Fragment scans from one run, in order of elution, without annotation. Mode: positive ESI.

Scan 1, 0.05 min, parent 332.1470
strong (>30%): 105.029 149.056
medium (5-30%): 150.061
weak (<5%): 77.035 105.059 106.035 215.025

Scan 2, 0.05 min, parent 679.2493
strong (>30%): 337.100 365.134
medium (5-30%): 338.106 366.137
weak (<5%): 367.144

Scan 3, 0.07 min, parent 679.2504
strong (>30%): 337.103 365.135
medium (5-30%): 338.103 366.133
weak (<5%): 367.139

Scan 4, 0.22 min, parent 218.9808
strong (>30%): 153.007 162.990
medium (5-30%): 82.978 98.974 108.958 109.959 116.985 126.967 127.969 128.967 134.994 144.981 145.979 154.007 155.004 163.992 164.989 181.003 190.984 192.980
weak (<5%): 135.995 202.965

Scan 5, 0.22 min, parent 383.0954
strong (>30%): 105.029 149.056 199.042
medium (5-30%): 150.060 181.029 201.042 207.045 225.058 333.246 355.099
weak (<5%): 106.033 163.021 183.029 200.047 208.053 218.981 251.072 253.053 356.107

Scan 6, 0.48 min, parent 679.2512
strong (>30%): 337.102 365.135
medium (5-30%): 338.105 366.138
weak (<5%): 339.110

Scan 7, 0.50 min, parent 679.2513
strong (>30%): 337.103 365.133
medium (5-30%): 338.103 366.137
weak (<5%): 163.071 367.139

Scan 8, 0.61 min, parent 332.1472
strong (>30%): 105.029 149.056
medium (5-30%): 150.060
weak (<5%): 106.034

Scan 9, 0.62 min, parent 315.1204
strong (>30%): 105.029 149.056
medium (5-30%): 106.033 150.060
weak (<5%): 77.033

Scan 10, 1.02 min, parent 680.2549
strong (>30%): 337.102 365.133
medium (5-30%): 338.104 366.139
weak (<5%): 339.112 367.137

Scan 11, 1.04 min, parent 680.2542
strong (>30%): 337.102 365.134
medium (5-30%): 338.107 366.139 367.143

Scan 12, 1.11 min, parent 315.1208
strong (>30%): 105.029 149.057
medium (5-30%): 106.032
weak (<5%): 77.028 150.057 196.036 198.981 254.922 295.195

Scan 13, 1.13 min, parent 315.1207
strong (>30%): 105.029 149.057
medium (5-30%): 106.034 150.060
weak (<5%): 104.957 128.094 138.039 142.872 149.098 151.062 158.088 198.931 215.020 216.024

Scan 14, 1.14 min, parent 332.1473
strong (>30%): 105.029 149.056
medium (5-30%): 106.033 150.060
weak (<5%): 151.059 243.019 248.017

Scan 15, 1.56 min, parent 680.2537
strong (>30%): 337.102 365.135
medium (5-30%): 338.106 366.136
weak (<5%): 367.136

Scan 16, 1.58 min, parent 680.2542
strong (>30%): 337.102 365.132
medium (5-30%): 338.104 366.136 367.142
weak (<5%): 339.109

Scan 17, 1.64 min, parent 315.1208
strong (>30%): 105.029 149.056
medium (5-30%): 106.033 150.059
weak (<5%): 81.029 105.059 107.032 147.064 222.082 248.119 257.053

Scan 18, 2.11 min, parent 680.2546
strong (>30%): 337.102 365.133
medium (5-30%): 338.104 366.141
weak (<5%): 243.093 340.107 367.136 427.245

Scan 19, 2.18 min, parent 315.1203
strong (>30%): 105.029 149.056
medium (5-30%): 106.034 150.058
weak (<5%): 77.030 105.103 150.081 181.114 192.996 202.020 214.118 250.916

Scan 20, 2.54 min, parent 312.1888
strong (>30%): 105.029 149.057
medium (5-30%): 110.072 136.070 144.083 151.073 162.055 166.047 170.116 188.114 195.111 196.122 231.158
weak (<5%): 101.939 103.049 137.000 178.999 196.091 254.134 256.196 285.032 286.174

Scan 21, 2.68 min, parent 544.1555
strong (>30%): 337.103
medium (5-30%): 100.070 233.073 338.108
weak (<5%): 101.056 136.069 167.113 173.087 182.118 202.024 214.135 264.064 273.108 289.054 293.082 329.058 343.079 345.050 355.106 362.162 451.491 490.242

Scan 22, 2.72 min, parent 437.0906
strong (>30%): 230.039
medium (5-30%): 100.033 128.067 133.068 162.056 192.074 198.095 207.091 231.038 233.039 245.017 263.049 282.023 297.172 308.092 339.115 347.082 357.131 366.690 409.081 416.210 420.062

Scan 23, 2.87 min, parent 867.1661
strong (>30%): 453.062 471.068
medium (5-30%): 230.037 252.036 454.059 455.069 472.076 557.207 660.133 761.261
weak (<5%): 133.049 229.042 264.131 292.122 351.087 437.102 457.055 473.167 560.290 562.081 658.164 812.003

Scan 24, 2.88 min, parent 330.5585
strong (>30%): 149.056 162.051
medium (5-30%): 105.029 150.059 190.048 208.055 246.007 256.044 264.016 282.028
weak (<5%): 105.099 106.031 163.055 208.023 228.052 236.018 238.035 283.023 300.034

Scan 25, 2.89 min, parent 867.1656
strong (>30%): 453.059 471.069
medium (5-30%): 454.062 472.074
weak (<5%): 208.060 230.039 453.005 455.064 456.062 660.111 698.052

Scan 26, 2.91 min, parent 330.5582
strong (>30%): 149.056 162.051 282.026
medium (5-30%): 105.029 163.053 190.044 202.014 208.058 224.019 238.035 246.005 254.032 256.047 264.015 283.028 300.036
weak (<5%): 148.033 150.056 164.060 228.052 252.014 257.044

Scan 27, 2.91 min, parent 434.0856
strong (>30%): 162.052 230.040
medium (5-30%): 190.046 208.057 246.005 264.015 282.026 300.039
weak (<5%): 163.054

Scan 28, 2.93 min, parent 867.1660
strong (>30%): 453.059 471.070
medium (5-30%): 454.062 472.073
weak (<5%): 208.058 455.061 473.072

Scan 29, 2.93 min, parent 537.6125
strong (>30%): 162.052 190.046 208.057 453.059 471.070
medium (5-30%): 191.050 209.061 282.025 300.039 337.101 454.065 472.073
weak (<5%): 149.055 163.054 164.057 210.065 246.004 264.017 283.027 437.083 455.066 457.052

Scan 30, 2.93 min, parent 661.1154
strong (>30%): 282.025 453.059 471.070
medium (5-30%): 162.052 190.044 208.057 246.002 264.016 283.028 300.035 359.039 454.062 455.061 472.070
weak (<5%): 134.052 163.057 247.011 282.104 301.041 437.078 453.283 453.351

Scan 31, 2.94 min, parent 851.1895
strong (>30%): 437.081 438.084
medium (5-30%): 439.080 455.091
weak (<5%): 208.058 230.040 440.086

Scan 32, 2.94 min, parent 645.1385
strong (>30%): 437.082 438.083
medium (5-30%): 149.056 162.050 163.054 190.048 208.057 209.059 230.039 282.025 385.124 411.103 439.082 440.082 453.061 454.058 455.066 455.092 471.077
weak (<5%): 150.060 409.083 472.073

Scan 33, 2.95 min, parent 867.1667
strong (>30%): 453.061 471.071
medium (5-30%): 454.064 472.073
weak (<5%): 208.056 455.064 457.045 473.084 506.177 660.111

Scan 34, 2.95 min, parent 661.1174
strong (>30%): 282.025 453.059 454.063 471.070
medium (5-30%): 162.053 246.006 264.016 273.016 283.027 300.038 398.105 455.068 456.235 472.076 524.717
weak (<5%): 194.084 282.177 337.105 344.163 360.040 391.070 563.268

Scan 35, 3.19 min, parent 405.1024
strong (>30%): 214.043
medium (5-30%): 84.081 105.029 112.108 146.059 146.093 152.080 166.064 167.038 173.119 177.097 192.059 209.124 215.046 224.056 230.017 284.041 303.112 342.168 344.192 353.128 354.119

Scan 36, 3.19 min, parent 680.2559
strong (>30%): 337.103 365.134
medium (5-30%): 338.104 366.137
weak (<5%): 192.061 243.092 367.141 495.294

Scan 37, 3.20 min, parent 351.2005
strong (>30%): 123.051
medium (5-30%): 79.049 110.067 114.036 120.074 146.063 152.058 160.985 161.055 162.053 175.088 194.122 208.074 209.007 224.092 237.088 238.037 248.018 282.050 284.047 287.023 316.159

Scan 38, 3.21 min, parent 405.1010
strong (>30%): 146.057 214.046
medium (5-30%): 86.090 110.066 118.083 149.055 204.060 207.065 215.048 224.077 241.082 257.018 266.030 276.082 284.041 327.082 349.107 351.107 353.129 361.097 361.218 362.008

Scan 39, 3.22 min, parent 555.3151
strong (>30%): 365.131
medium (5-30%): 100.071 155.112 174.054 192.064 193.102 231.078 241.082 266.034 337.101 365.225 366.139 537.311 539.316 555.315
weak (<5%): 146.058 181.107 241.130 271.077 309.101 347.199 362.149

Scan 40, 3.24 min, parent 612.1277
strong (>30%): 266.031 421.067 422.074 439.081
medium (5-30%): 146.057 180.064 229.154 230.009 248.020 267.032 284.042 285.041 295.115 301.155 321.117 332.098 337.101 340.158 365.140 423.072 440.085 595.328

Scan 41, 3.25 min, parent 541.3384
strong (>30%): 191.068 541.339
medium (5-30%): 112.109 112.142 116.067 129.134 130.140 192.072 248.125 250.014 251.133 266.033 277.185 288.061 295.092 299.105 308.094 331.127 337.091 362.245 377.248 524.322

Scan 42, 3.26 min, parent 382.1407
strong (>30%): 146.058
medium (5-30%): 94.059 128.047 132.045 132.077 134.041 134.062 154.086 161.046 162.051 163.121 173.069 178.050 192.071 203.081 213.064 226.118 233.090 248.037 271.063 302.109 336.191

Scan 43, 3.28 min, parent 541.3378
strong (>30%): 191.067 541.337
medium (5-30%): 112.109 177.044 181.130 192.072 221.129 234.067 247.135 248.125 311.191 337.105 360.220 362.231 377.256 383.060 393.281 398.120 404.091 447.541 467.260 524.309

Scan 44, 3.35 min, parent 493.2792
strong (>30%): 155.112 265.083 493.280
medium (5-30%): 112.108 119.045 129.133 207.110 214.183 229.203 237.086 251.069 251.119 252.073 266.089 310.032 322.140 348.117 419.195 450.239 452.249 464.253 476.251

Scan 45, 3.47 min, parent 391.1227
strong (>30%): 187.004 207.047 223.024 225.059 241.035 319.078 337.087
medium (5-30%): 107.044 137.061 155.114 171.025 171.143 189.035 202.013 205.015 208.048 243.066 282.074 320.086 338.093 339.091 355.103

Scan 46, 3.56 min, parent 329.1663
strong (>30%): 105.028 149.056
medium (5-30%): 116.064 120.079 125.156 149.031 152.069 174.047 183.058 199.047 214.116 272.092 314.158
weak (<5%): 123.057 124.073 181.084 184.174 191.017 215.024 243.034 249.139 313.202

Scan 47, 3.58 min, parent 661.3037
strong (>30%): 661.308
medium (5-30%): 117.033 117.069 160.041 190.065 273.250 298.073 345.139 354.161 357.188 373.069 380.141 405.042 424.663 453.201 455.231 499.247 517.246 541.248 617.278 618.279 625.309

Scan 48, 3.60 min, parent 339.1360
strong (>30%): 337.102
medium (5-30%): 105.027 115.042 116.065 162.052 185.068 192.081 215.019 236.093 242.094 245.062 245.105 246.106 254.109 254.181 257.097 321.222 337.177
weak (<5%): 125.070 215.053 222.098 285.114

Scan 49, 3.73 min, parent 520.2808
strong (>30%): 116.067 118.082 120.076 206.114 211.142 239.136 263.137 520.276
medium (5-30%): 86.093 100.073 112.107 149.054 183.144 207.118 212.144 220.127 229.154 231.168 259.160 277.189 337.104 425.236

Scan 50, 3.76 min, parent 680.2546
strong (>30%): 337.102 365.133
medium (5-30%): 338.103 366.137
weak (<5%): 367.142

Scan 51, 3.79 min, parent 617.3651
strong (>30%): 233.159 244.129
medium (5-30%): 147.074 177.054 194.089 195.126 232.165 244.084 251.131 261.155 275.104 313.172 328.167 337.097 341.173 341.232 346.160 351.153 357.205 383.170 427.692 486.287

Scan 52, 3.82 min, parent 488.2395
strong (>30%): 138.051 166.046
medium (5-30%): 86.095 108.042 120.075 122.057 126.051 148.035 167.049 177.053 181.094 185.021 196.056 215.021 215.066 218.155 245.129 251.136 258.115 277.148 323.162 386.045

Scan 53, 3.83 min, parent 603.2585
strong (>30%): 177.052
medium (5-30%): 121.077 145.023 178.054 183.108 213.082 215.137 229.999 230.107 263.136 265.023 265.150 291.127 312.196 337.101 365.144 424.232 491.256
weak (<5%): 380.064 415.195 460.262 520.263

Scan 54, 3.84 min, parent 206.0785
strong (>30%): 128.046 146.056
medium (5-30%): 105.028 129.048 132.041 147.060
weak (<5%): 178.994

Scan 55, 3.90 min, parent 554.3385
strong (>30%): 191.068 337.102 338.104 365.132 496.274 510.291 511.303 554.341
medium (5-30%): 239.119 243.082 248.122 261.168 264.135 277.193 366.139 392.165 440.234 465.242 467.256 480.755 524.309 552.227

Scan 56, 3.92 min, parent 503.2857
strong (>30%): 116.066 213.158 263.137
medium (5-30%): 100.081 120.075 130.065 138.056 146.088 169.134 187.110 191.068 196.061 213.114 215.134 241.154 263.078 301.138 313.100 357.200 388.236 441.201 459.252

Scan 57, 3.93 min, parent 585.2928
strong (>30%): 166.047
medium (5-30%): 116.065 120.076 122.059 138.051 167.047 181.095 210.079 251.137 263.138 277.150 295.165 296.164 337.098 541.266 585.290
weak (<5%): 170.117 207.061 285.048 299.179 338.094 547.955

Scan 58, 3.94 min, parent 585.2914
strong (>30%): 166.046 295.166 585.291
medium (5-30%): 109.047 116.068 120.077 122.061 126.051 138.050 148.037 163.067 167.048 167.071 171.025 187.141 263.135 285.184 289.118 303.159 323.160 337.106 541.268

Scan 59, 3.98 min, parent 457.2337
strong (>30%): 206.115
medium (5-30%): 84.075 107.042 126.085 131.047 134.095 143.115 144.100 149.063 150.059 207.120 256.096 282.159 292.153 293.155 308.100 309.182 310.198 367.078 417.083 418.233 455.186

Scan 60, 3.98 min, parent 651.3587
strong (>30%): 337.102
medium (5-30%): 338.107 341.184 359.196 387.189
weak (<5%): 229.152 264.119 282.132 311.175 339.167 360.197 369.179 377.204 405.203 452.249 482.265 500.273

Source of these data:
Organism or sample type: Mus musculus
Mass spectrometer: maXis
Preparation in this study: Feces extracted overnight in 70:30 methanol-water, homogenized; C18 HPLC or UPLC with water-acetonitrile 0.1% formic acid gradient; Bruker maXis qTOF, positive-ion data-dependent MS/MS.
Strain: C57BL/6NHsd
Material: feces
Study: Letrozole Treated Mice Fecal Metabolome
